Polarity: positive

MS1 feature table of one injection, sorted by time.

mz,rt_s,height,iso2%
117.963,739,1.0e1,-
158.010,739,9.1e0,-
101.511,739,7.1e0,-
205.198,740,4.1e0,-
224.995,740,6.0e0,-
111.521,741,3.3e1,-
114.973,741,5.1e0,-
143.964,741,3.9e1,-
113.016,741,2.6e1,-
138.975,741,1.0e1,-
205.203,742,5.1e0,-
101.012,743,8.1e0,-
100.012,743,1.5e1,-
512.419,743,6.1e0,-
114.012,743,6.1e0,-
149.022,743,5.1e0,-
600.457,743,4.1e0,-
258.896,744,8.6e0,-
108.966,744,8.1e0,-
121.964,744,3.0e0,-
110.520,744,7.1e0,-
100.958,744,6.1e0,-
109.522,744,4.1e0,-
109.978,744,4.1e0,-
340.362,745,2.7e1,-
113.968,746,3.5e1,-
102.089,746,9.1e0,-
114.517,746,3.0e0,-
156.996,747,1.2e1,-
282.923,747,6.1e0,-
124.966,747,3.0e0,-
523.363,747,1.7e1,-
169.974,748,9.1e0,-
100.962,748,7.1e0,-
110.965,748,4.1e0,-
125.968,748,1.2e1,-
371.262,748,6.1e0,-
130.970,749,1.6e1,-
142.997,749,1.5e1,-
182.197,749,5.1e0,-
349.301,749,5.1e0,-
140.998,749,2.4e1,-
114.016,749,6.1e0,-
141.959,750,4.1e1,-
223.995,750,1.6e1,-
137.965,750,1.4e1,-
115.969,750,2.6e1,-
159.968,750,5.1e0,-
241.886,751,1.8e1,-
101.014,751,1.1e1,-
110.529,751,4.1e0,-
523.356,752,1.7e1,-
128.952,752,1.1e1,-
149.026,752,3.7e1,-
124.952,752,7.1e0,-
100.960,752,6.7e0,-
156.987,753,1.1e1,-
142.992,753,1.0e1,-
117.963,754,1.3e1,-
313.905,754,1.0e1,-
469.391,754,6.1e0,-
473.341,755,1.7e1,-
110.518,755,6.1e0,-
600.457,756,6.1e0,-
140.997,758,2.6e1,-
154.979,758,1.9e1,-
158.967,758,2.7e1,-
128.956,758,1.1e1,-
110.020,759,3.6e1,-
145.957,759,1.5e1,-
108.965,759,5.1e0,-
127.974,759,4.1e0,-
102.096,759,1.2e1,-
138.977,759,8.3e0,-
146.981,759,4.1e0,-
140.958,760,1.1e1,-
102.510,760,6.1e0,-
113.518,760,3.0e0,-
111.985,761,9.0e0,-
144.990,761,8.1e0,-
114.017,761,6.1e0,-
112.967,762,1.3e1,-
430.318,762,1.2e1,-
245.877,762,5.1e0,-
108.021,762,4.1e0,-
109.522,762,4.1e0,-
111.122,762,4.1e0,-
102.030,763,5.1e0,-
147.943,763,4.1e0,-
526.423,763,4.1e0,-
313.913,763,7.9e0,-
172.987,763,3.2e0,-
429.317,764,2.5e1,-
115.968,764,2.1e1,-
107.077,764,4.1e0,-
130.009,764,4.1e0,-
111.522,765,4.3e1,-
153.963,765,7.1e0,-
496.418,765,6.1e0,-
158.967,766,2.6e1,-
